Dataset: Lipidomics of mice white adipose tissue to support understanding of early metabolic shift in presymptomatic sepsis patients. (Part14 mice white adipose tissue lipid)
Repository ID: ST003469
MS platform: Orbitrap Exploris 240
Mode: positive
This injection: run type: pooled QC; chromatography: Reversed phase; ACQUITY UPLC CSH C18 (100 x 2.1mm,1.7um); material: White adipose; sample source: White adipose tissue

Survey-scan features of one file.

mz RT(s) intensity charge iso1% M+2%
744.261 430 1.3e9 1 67 54
732.554 430 1.1e8 1 44 -
667.177 430 2.0e7 1 60 48
786.310 430 9.2e6 1 61 51
772.292 431 5.8e7 1 67 54
790.248 431 9.7e6 - - -
760.201 431 2.0e7 1 67 54
536.165 433 2.8e7 1 46 29
782.569 438 2.2e8 1 48 14
764.523 438 1.0e7 1 49 16
857.185 449 1.1e7 1 87 79
760.201 450 2.3e8 1 71 58
816.263 450 1.9e7 1 78 -
873.160 450 1.1e7 1 80 76
880.262 450 4.1e7 1 77 69
908.293 450 2.5e7 1 86 73
894.277 450 1.6e7 1 80 71
852.230 451 1.7e8 1 81 69
817.194 451 2.4e7 1 75 58
836.199 452 1.8e7 1 84 65
808.585 452 4.3e7 1 54 15
686.219 452 1.1e7 1 68 56
790.575 456 9.0e6 1 47 -
758.569 456 3.4e8 1 48 12
669.156 458 2.2e7 1 67 49
776.232 459 1.9e8 1 73 58
741.195 459 1.2e8 1 73 57
804.264 459 3.4e7 1 73 62
818.279 459 1.4e7 - - -
819.281 459 1.2e7 1 73 33
797.162 459 9.9e6 1 67 59
781.187 459 9.2e6 1 77 63
700.234 469 3.1e8 1 68 52
784.585 469 1.1e8 1 47 13
728.266 469 1.6e7 1 68 51
740.522 471 1.1e7 1 48 14
852.230 471 1.6e7 1 80 67
983.332 478 3.4e7 - - -
966.316 480 1.9e7 1 92 -
359.028 480 1.4e7 - - -
946.200 480 1.4e7 1 89 69
268.978 480 9.3e6 - - -
924.271 480 3.3e9 1 86 78
925.393 480 2.1e7 1 93 47
984.331 480 1.6e7 1 60 -
371.101 480 1.2e7 1 37 -
203.086 480 1.2e7 - - -
355.070 481 1.8e7 1 38 -
945.199 481 1.5e7 - - -
815.214 481 1.2e7 - - -
429.089 481 9.3e6 1 39 39
980.333 482 6.6e7 1 89 84
952.301 482 6.3e7 1 89 87
202.078 482 4.5e7 1 14 -
889.232 482 2.1e7 - - -
925.149 482 2.1e7 1 91 50
890.234 482 2.1e7 1 79 51
925.173 482 1.5e7 - - -
926.171 482 1.4e7 1 57 -
299.062 482 1.2e7 1 32 22
816.214 482 1.1e7 1 76 -
968.319 482 1.4e7 1 71 35
743.174 483 1.7e7 1 72 56
850.251 484 4.0e7 1 76 -
758.570 484 5.5e7 1 53 15
766.538 486 9.6e6 1 48 16
716.559 486 8.9e6 1 50 -
753.613 488 7.3e7 1 43 11
908.293 489 5.2e7 1 80 77
857.185 489 1.6e7 1 83 65
852.230 489 1.5e8 1 81 69
880.262 489 2.8e7 - - -
817.193 489 2.3e7 1 78 66
894.278 489 1.6e7 1 76 73
784.585 491 3.9e7 1 47 14
873.160 491 1.2e7 1 80 74
746.570 491 3.2e7 1 44 13
881.263 491 2.4e7 1 85 45
766.575 491 1.7e7 - - -
716.522 491 1.1e7 1 53 -
748.528 495 2.4e7 1 50 13
741.195 495 9.8e6 1 67 55
776.233 496 2.6e7 1 71 60
910.218 499 1.3e7 1 84 78
700.235 500 2.1e7 1 64 43
742.538 506 1.2e7 1 48 13
638.270 508 2.2e7 1 57 38
954.154 520 2.0e7 1 89 82
700.235 522 1.5e7 1 68 47
632.525 535 3.8e7 1 45 10
637.480 535 2.0e7 1 45 11
653.454 535 1.4e7 1 44 13
1160.233 535 9.7e6 1 104 -
1104.171 537 2.8e7 1 109 105
724.528 537 3.3e7 1 46 13
1162.232 537 1.0e7 1 68 -
810.601 538 9.4e6 1 53 15
834.601 542 2.2e7 1 53 17
1047.203 542 9.6e6 1 58 30
1044.204 542 1.6e7 - - -
928.249 542 1.4e7 1 55 30
891.212 542 1.4e7 - - -
892.213 542 1.3e7 1 88 47
1045.204 544 1.6e7 1 95 -
734.569 547 6.3e7 1 46 12
760.585 565 9.6e8 1 46 -
782.567 565 2.9e7 1 49 14
763.594 565 2.5e7 1 16 3
1106.170 565 1.1e7 - - -
762.591 567 1.2e8 - - -
1105.170 567 1.1e7 - - -
1104.170 567 9.9e6 - - -
846.311 568 2.2e7 - - -
202.078 569 1.3e7 - - -
818.279 571 8.5e8 1 77 64
927.250 572 2.1e7 1 87 46
610.184 572 5.7e7 1 53 38
847.312 572 1.6e7 1 78 41
538.519 579 1.1e7 1 35 9
810.601 582 1.5e8 1 52 15
1104.171 582 1.4e7 1 95 98
792.554 582 1.2e7 1 53 14
786.601 585 8.6e7 1 49 13
924.270 585 2.0e7 1 92 -
1107.169 585 8.9e6 - - -
894.187 589 2.2e8 1 84 76
834.220 589 9.3e7 1 76 68
936.234 589 1.3e7 1 90 77
950.249 590 1.1e7 1 95 82
922.218 592 2.9e7 1 77 71
786.601 606 4.1e8 1 49 13
808.583 606 1.2e7 1 46 -
984.237 609 7.7e7 1 96 88
789.610 609 1.1e7 - - -
1012.268 610 2.4e7 1 94 82
718.538 611 1.5e7 1 44 15
812.616 612 9.5e6 1 47 16
613.480 614 2.4e7 1 41 10
629.454 614 1.4e7 1 42 12
608.525 615 5.6e7 1 42 9
1044.204 615 6.9e7 1 97 95
1100.266 615 1.3e7 1 104 100
862.251 621 1.1e7 1 81 55
774.253 622 1.2e8 1 74 57
839.217 623 1.6e7 1 38 -
834.220 625 2.2e8 1 77 65
817.193 625 2.2e7 - - -
818.194 625 1.8e7 1 78 49
299.062 626 1.2e7 - - -
965.251 626 9.6e6 - - -
1040.334 627 1.7e7 1 99 88
768.554 627 2.9e7 1 50 15
1001.150 627 8.9e6 - - -
998.289 628 2.2e9 1 95 89
1054.352 628 6.2e7 1 94 93
1020.219 628 1.3e7 1 94 -
355.070 628 1.3e7 - - -
963.252 628 1.0e7 - - -
1026.320 628 4.6e7 1 93 -
1030.319 628 1.6e7 1 40 16
202.078 629 3.3e7 - - -
999.153 629 1.6e7 1 97 -
999.181 629 1.4e7 1 97 57
964.252 629 1.1e7 - - -
359.029 629 1.1e7 1 35 28
1059.351 629 9.2e6 - - -
1019.217 630 1.6e7 - - -
1028.320 630 3.8e7 1 68 -
1022.218 630 8.8e6 - - -
736.543 634 1.0e8 1 51 14
663.454 634 2.5e7 1 43 15
680.481 634 1.5e7 1 49 12
708.512 636 1.3e7 1 55 15
984.237 641 5.7e7 1 92 86
640.499 651 3.0e7 1 23 -
662.572 651 2.3e7 1 46 11
634.541 653 3.3e8 1 44 10
639.496 653 7.0e7 - - -
834.220 653 3.6e7 1 79 68
655.470 653 3.3e7 1 44 15
744.554 653 2.6e7 1 46 13
617.514 653 1.3e7 1 42 13
774.601 653 1.1e7 1 46 12
676.588 654 1.1e7 1 48 14
1256.003 654 1.0e7 1 80 38
812.616 655 9.7e6 1 51 15
670.188 666 8.9e6 1 64 49
1044.204 670 3.1e7 1 96 96
834.220 682 1.2e8 1 79 69
712.289 686 2.2e7 1 66 48
1044.204 706 2.0e7 1 99 96
752.559 713 9.2e6 1 48 12
984.237 723 4.6e7 1 95 87
1013.269 724 9.0e6 - - -
1012.268 727 9.9e6 - - -
908.239 727 1.3e7 1 83 73
1044.204 733 2.1e7 1 97 94
684.203 734 5.0e7 1 65 49
788.617 750 5.9e7 1 53 -
950.361 750 9.2e6 - - -
